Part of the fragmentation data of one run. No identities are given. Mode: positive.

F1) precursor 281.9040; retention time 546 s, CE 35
```text
90.9762 1.000
278.0128 0.348
66.9129 0.342
210.2486 0.311
155.8466 0.306
83.0248 0.297
```

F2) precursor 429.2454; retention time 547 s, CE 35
```text
129.1016 1.000
429.2449 0.469
70.0648 0.432
159.0757 0.430
340.1590 0.335
230.1125 0.289
303.0405 0.284
326.2564 0.265
111.1502 0.260
```

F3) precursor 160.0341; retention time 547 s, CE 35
```text
160.0339 1.000
92.0523 0.162
84.0440 0.131
93.0357 0.114
72.0666 0.097
126.8435 0.088
```

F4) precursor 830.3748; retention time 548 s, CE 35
```text
830.3733 1.000
489.2056 0.057
560.2413 0.030
632.3121 0.025
617.2630 0.022
418.1678 0.021
336.1628 0.018
614.2986 0.017
361.1472 0.015
496.2632 0.015
464.2231 0.014
407.1995 0.012
166.8629 0.012
280.8879 0.012
241.0556 0.011
236.1705 0.011
160.0338 0.011
204.8770 0.010
130.1718 0.010
132.1392 0.009
110.9732 0.009
96.9838 0.008
115.8741 0.008
100.9442 0.007
95.9915 0.006
```

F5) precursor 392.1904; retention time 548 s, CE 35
```text
392.1903 1.000
202.1987 0.040
181.0635 0.040
68.0238 0.038
138.8795 0.034
```

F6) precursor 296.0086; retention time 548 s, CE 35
```text
160.0339 1.000
110.0524 0.047
268.2419 0.047
59.9788 0.045
194.9755 0.041
218.0203 0.040
```

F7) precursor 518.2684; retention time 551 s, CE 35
```text
518.2687 1.000
319.1734 0.094
451.7878 0.041
352.1901 0.032
```

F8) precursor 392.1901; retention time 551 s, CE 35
```text
392.1897 1.000
333.1523 0.063
279.1418 0.030
222.1205 0.024
372.7732 0.011
307.1373 0.010
```

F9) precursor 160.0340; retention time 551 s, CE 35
```text
84.0440 1.000
160.0340 0.983
101.0705 0.700
151.0540 0.118
145.1136 0.118
```

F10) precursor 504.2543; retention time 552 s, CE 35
```text
504.2532 1.000
445.2165 0.111
220.1048 0.057
279.1413 0.047
460.2700 0.047
296.6981 0.045
502.4224 0.044
147.9739 0.042
121.0162 0.040
137.1015 0.035
```

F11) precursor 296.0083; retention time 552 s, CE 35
```text
160.0339 1.000
59.0489 0.088
262.2597 0.077
59.9489 0.072
95.0273 0.062
```

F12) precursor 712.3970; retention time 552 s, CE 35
```text
712.4034 1.000
89.0597 0.271
127.0864 0.194
133.0862 0.175
556.1296 0.131
345.0041 0.128
111.9784 0.114
155.0819 0.105
110.8574 0.104
```

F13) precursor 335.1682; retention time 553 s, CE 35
```text
335.1680 1.000
86.0597 0.087
297.1672 0.075
106.8973 0.070
106.8931 0.066
198.0203 0.064
136.0577 0.062
166.9435 0.057
94.0343 0.056
98.9981 0.054
```

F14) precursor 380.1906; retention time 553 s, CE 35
```text
380.1903 1.000
279.1416 0.464
89.0594 0.162
275.8434 0.139
159.1152 0.124
280.7602 0.116
88.9221 0.113
83.0044 0.106
121.9961 0.104
```

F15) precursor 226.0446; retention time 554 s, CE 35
```text
226.0443 1.000
116.9713 0.178
166.0818 0.165
61.0504 0.159
157.9830 0.151
105.1035 0.149
110.1045 0.145
156.8962 0.135
```

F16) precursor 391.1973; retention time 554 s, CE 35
```text
173.4582 1.000
139.4415 0.345
167.7752 0.338
123.4676 0.311
92.9737 0.306
97.3054 0.306
334.4431 0.301
292.4734 0.293
66.2674 0.293
73.2282 0.289
78.3527 0.288
```

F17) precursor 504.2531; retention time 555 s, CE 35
```text
504.2534 1.000
476.3708 0.090
381.0824 0.083
69.0276 0.076
148.1183 0.074
443.6964 0.074
116.0751 0.072
234.1199 0.072
124.0790 0.071
299.8237 0.068
```

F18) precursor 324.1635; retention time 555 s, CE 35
```text
324.1635 1.000
74.0598 0.055
303.7134 0.050
151.9292 0.045
64.9132 0.043
```

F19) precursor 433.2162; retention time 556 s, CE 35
```text
433.2161 1.000
265.1261 0.092
388.1951 0.060
89.0590 0.038
415.2028 0.031
133.0852 0.029
211.8136 0.027
375.0845 0.025
200.0067 0.024
197.8372 0.023
```

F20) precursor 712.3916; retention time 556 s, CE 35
```text
89.0597 1.000
356.1569 0.513
121.8766 0.509
611.0938 0.468
201.9872 0.421
```

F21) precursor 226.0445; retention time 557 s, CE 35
```text
226.0446 1.000
60.9832 0.350
86.9221 0.263
```

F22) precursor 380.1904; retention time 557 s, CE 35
```text
173.4598 1.000
380.1904 0.854
104.5591 0.170
237.3860 0.136
123.3937 0.131
231.2011 0.128
225.4895 0.126
135.3078 0.123
71.1286 0.122
177.9097 0.117
109.2694 0.116
```

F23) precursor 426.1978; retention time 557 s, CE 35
```text
116.1544 1.000
144.8104 0.804
91.9859 0.755
147.9634 0.685
```

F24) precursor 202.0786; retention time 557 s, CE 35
```text
202.0770 1.000
55.0540 0.036
138.1541 0.036
102.0907 0.033
179.9692 0.032
```

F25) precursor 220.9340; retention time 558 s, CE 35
```text
90.9762 1.000
147.3593 0.848
173.4630 0.711
147.3690 0.601
147.3407 0.523
72.3338 0.430
147.3325 0.416
116.8978 0.413
161.7606 0.407
124.7106 0.391
147.3503 0.388
147.3797 0.380
110.1609 0.375
147.4241 0.370
60.3334 0.362
115.7696 0.344
57.9684 0.321
94.8486 0.315
62.8178 0.312
```

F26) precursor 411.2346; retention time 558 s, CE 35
```text
70.0648 1.000
411.2345 0.749
98.0595 0.575
126.0544 0.485
296.1228 0.476
141.1018 0.452
226.1184 0.416
166.8495 0.399
155.0813 0.353
168.0042 0.340
98.1256 0.336
243.1439 0.329
306.2486 0.321
183.0980 0.311
118.1031 0.298
```

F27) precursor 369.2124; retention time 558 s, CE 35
```text
70.0648 1.000
164.9201 0.743
169.1330 0.649
173.0915 0.613
116.0704 0.571
106.8844 0.428
207.2047 0.391
292.3284 0.385
```

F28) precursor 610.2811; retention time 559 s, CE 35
```text
296.1233 1.000
424.1827 0.993
416.7422 0.622
100.1319 0.590
339.9605 0.575
179.0911 0.544
114.9204 0.542
```

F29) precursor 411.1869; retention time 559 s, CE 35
```text
98.0595 1.000
70.0648 0.604
239.1018 0.574
126.0541 0.495
296.1227 0.356
223.0968 0.327
211.0954 0.312
115.8788 0.310
91.8931 0.295
203.1699 0.267
219.0440 0.256
```

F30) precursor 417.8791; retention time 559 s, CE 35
```text
90.9761 1.000
157.0417 0.235
144.9929 0.219
155.9521 0.207
196.8285 0.178
80.0413 0.173
164.8808 0.172
150.1752 0.166
```

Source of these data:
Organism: Homo sapiens
Acquired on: Obitrap ID-X Tribrid
Study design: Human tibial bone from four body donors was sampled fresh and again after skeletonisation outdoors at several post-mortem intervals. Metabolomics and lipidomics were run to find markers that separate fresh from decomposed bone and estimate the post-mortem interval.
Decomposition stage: Fresh
Method: HILIC, positive ESI, metabolomics
Time: 2-10 days (fresh, pre-placement)
Clinical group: deceased body donor
Material: tibial bone
Title: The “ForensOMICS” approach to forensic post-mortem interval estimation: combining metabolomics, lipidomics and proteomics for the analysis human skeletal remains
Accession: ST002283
